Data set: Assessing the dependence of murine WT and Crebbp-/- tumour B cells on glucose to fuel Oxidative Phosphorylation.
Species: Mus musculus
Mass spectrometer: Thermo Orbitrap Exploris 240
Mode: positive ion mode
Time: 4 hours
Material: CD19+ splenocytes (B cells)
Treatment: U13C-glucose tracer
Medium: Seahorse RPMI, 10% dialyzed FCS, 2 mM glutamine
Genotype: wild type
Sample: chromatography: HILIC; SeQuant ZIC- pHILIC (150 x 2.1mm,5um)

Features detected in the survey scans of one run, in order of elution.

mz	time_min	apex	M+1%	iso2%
295.227	3.01	4.5e4	-	-
164.143	3.02	6.6e5	-	-
122.097	3.04	5.7e5	-	-
340.123	3.04	7.9e4	-	-
147.092	3.09	8.9e5	-	-
481.198	3.09	5.5e4	-	-
97.040	3.09	4.7e4	-	-
211.997	3.10	5.0e4	-	-
269.101	3.10	4.5e4	-	-
194.085	3.12	8.3e5	-	-
273.121	3.12	5.9e5	18	7
272.117	3.12	6.1e4	-	-
162.076	3.12	5.0e4	-	-
137.115	3.12	4.3e4	-	-
212.098	3.13	8.2e5	-	-
479.192	3.13	8.2e5	19	6
178.123	3.13	3.8e5	16	-
484.209	3.13	2.2e5	36	-
271.114	3.13	4.9e4	-	-
147.092	3.15	9.2e5	-	-
276.181	3.15	3.9e5	13	-
423.084	3.15	8.8e4	-	-
212.089	3.16	2.8e5	-	-
401.102	3.16	1.2e5	-	-
634.173	3.16	6.5e4	-	-
612.190	3.16	5.7e4	-	-
172.152	3.16	4.4e4	-	-
85.076	3.20	3.0e5	-	-
103.087	3.20	2.5e5	-	-
157.170	3.20	1.0e5	-	-
527.157	3.21	5.0e4	-	-
338.342	3.21	4.3e4	-	-
98.071	3.26	8.9e5	-	-
124.087	3.26	3.5e5	-	-
140.082	3.26	8.5e4	-	-
238.092	3.26	6.2e4	-	-
103.087	3.27	1.0e6	-	-
212.090	3.27	3.0e5	-	-
101.071	3.27	2.8e5	-	-
110.071	3.27	1.2e5	-	-
194.085	3.29	8.3e5	-	-
339.170	3.29	8.2e4	-	-
136.062	3.31	1.5e5	-	-
215.094	3.31	1.3e5	-	-
151.123	3.31	9.5e4	-	-
468.390	3.32	4.9e4	-	-
212.139	3.32	4.3e4	-	-
212.084	3.34	6.8e4	-	-
114.055	3.34	4.3e4	-	-
212.089	3.37	3.1e5	-	-
210.134	3.37	2.0e5	-	-
420.332	3.37	4.3e4	-	-
85.076	3.38	9.2e5	-	-
103.087	3.38	7.1e5	-	-
122.071	3.38	5.8e4	-	-
251.091	3.38	5.1e4	-	-
253.216	3.38	4.5e4	-	-
212.098	3.40	7.9e5	-	-
194.085	3.40	7.5e5	-	-
115.087	3.40	1.7e5	-	-
326.175	3.40	6.0e4	-	-
212.089	3.43	3.1e5	-	-
212.107	3.45	4.6e4	-	-
194.085	3.46	8.0e5	-	-
320.295	3.46	5.0e4	-	-
212.138	3.46	4.9e4	-	-
114.066	3.48	2.7e5	-	-
325.154	3.48	5.9e4	-	-
215.094	3.49	1.3e5	-	-
166.072	3.52	7.7e4	-	-
207.065	3.52	4.5e4	-	-
225.185	3.55	5.2e4	-	-
213.101	3.57	9.5e4	-	-
228.269	3.57	4.4e4	-	-
239.164	3.60	4.9e4	-	-
212.099	3.62	6.0e5	-	-
212.102	3.62	2.8e5	-	-
299.258	3.62	4.7e4	-	-
120.081	3.63	2.4e5	-	-
189.073	3.63	1.7e5	-	-
377.174	3.63	5.4e4	-	-
85.076	3.66	4.7e5	-	-
103.087	3.66	3.6e5	-	-
167.090	3.66	1.4e5	-	-
229.155	3.66	9.7e4	-	-
227.164	3.66	9.4e4	-	-
404.185	3.66	4.9e4	-	-
195.123	3.76	6.6e4	-	-
530.142	3.76	5.5e4	-	-
319.055	3.79	9.7e4	-	-
253.264	3.82	2.3e5	20	-
212.099	3.84	4.5e5	-	-
85.076	3.85	6.5e5	-	-
98.071	3.85	5.3e5	-	-
103.087	3.85	3.3e5	-	-
124.087	3.85	3.0e5	-	-
101.071	3.85	1.5e5	-	-
298.115	3.87	5.9e4	-	-
137.046	3.90	7.9e5	-	-
267.196	3.90	5.8e4	-	-
147.092	3.91	1.0e6	-	-
363.192	3.91	4.3e4	-	-
159.028	3.93	1.0e5	-	-
215.158	3.93	5.1e4	-	-
194.085	3.95	8.3e5	-	-
269.248	3.95	8.2e4	-	-
511.108	3.95	6.2e4	-	-
212.109	3.95	5.1e4	-	-
137.046	3.96	1.0e6	10	-
239.097	3.96	8.1e4	-	-
263.084	3.96	8.0e4	-	-
209.154	3.96	6.3e4	-	-
239.099	3.98	9.8e4	-	-
212.139	3.98	5.2e4	-	-
283.070	3.99	8.4e4	-	-
661.282	3.99	6.0e4	-	-
684.267	3.99	5.1e4	-	-
146.084	3.99	4.9e4	-	-
336.148	3.99	4.5e4	-	-
212.089	4.01	3.2e5	-	-
239.100	4.01	1.3e5	-	-
710.275	4.01	1.2e5	-	-
240.106	4.01	8.7e4	-	-
239.114	4.01	8.7e4	-	-
477.205	4.02	6.2e5	20	11
213.101	4.02	1.0e5	-	-
240.103	4.02	7.5e4	-	-
342.169	4.04	9.5e5	14	4
147.092	4.04	9.2e5	-	-
472.176	4.04	5.1e5	16	8
409.212	4.04	3.6e5	-	-
203.081	4.04	2.5e5	-	-
499.187	4.04	1.5e5	-	-
417.198	4.04	1.3e5	-	-
688.293	4.04	5.7e4	-	-
494.158	4.04	5.5e4	-	-
258.206	4.04	4.3e4	-	-
98.071	4.05	9.9e5	-	-
124.087	4.05	4.8e5	-	-
101.071	4.05	3.4e5	-	-
277.062	4.05	2.0e5	-	-
683.264	4.05	1.8e5	-	-
458.670	4.05	1.1e5	-	-
87.055	4.05	9.0e4	-	-
242.105	4.05	5.3e4	-	-
164.143	4.07	6.8e5	-	-
147.092	4.08	9.7e5	-	-
212.099	4.08	4.6e5	-	-
200.237	4.08	1.2e5	-	-
432.183	4.08	7.7e4	-	-
410.216	4.08	7.0e4	-	-
90.055	4.08	4.5e4	-	-
577.720	4.08	4.5e4	-	-
122.097	4.10	6.5e5	-	-
370.201	4.10	8.0e4	-	-
272.113	4.10	4.6e4	-	-
185.154	4.12	4.7e4	-	-
212.089	4.15	2.9e5	-	-
267.232	4.15	4.4e4	-	-
324.144	4.15	4.4e4	-	-
186.124	4.16	3.6e5	-	-
98.071	4.16	2.5e5	-	-
85.076	4.16	1.9e5	-	-
112.051	4.16	8.8e4	-	-
194.085	4.18	7.9e5	-	-
262.165	4.18	7.8e4	-	-
204.117	4.18	7.7e4	-	-
242.158	4.18	6.5e4	-	-
227.128	4.18	4.8e4	-	-
95.061	4.19	1.0e6	-	-
130.050	4.19	5.4e4	-	-
76.076	4.19	5.2e4	-	-
144.102	4.19	4.8e4	-	-
164.092	4.23	5.8e4	-	-
372.319	4.23	5.3e4	-	-
250.209	4.24	5.5e4	-	-
343.190	4.27	1.1e5	-	-
147.092	4.30	9.6e5	-	-
186.124	4.30	3.9e5	-	-
514.312	4.30	1.4e5	-	-
212.105	4.30	1.1e5	-	-
253.180	4.30	5.3e4	-	-
85.076	4.35	1.3e5	-	-
212.109	4.37	4.5e4	-	-
197.154	4.38	6.0e4	-	-
85.028	4.38	4.4e4	-	-
98.071	4.41	8.5e5	-	-
124.087	4.41	4.1e5	-	-
204.116	4.41	2.8e5	-	-
101.071	4.41	2.3e5	-	-
126.103	4.41	1.6e5	-	-
110.071	4.41	1.5e5	-	-
125.082	4.41	1.5e5	-	-
122.071	4.41	1.5e5	-	-
97.076	4.41	8.9e4	-	-
204.110	4.41	4.8e4	-	-
189.139	4.41	4.6e4	-	-
92.071	4.41	4.5e4	-	-
100.074	4.43	4.8e4	-	-
172.072	4.44	1.8e5	-	-
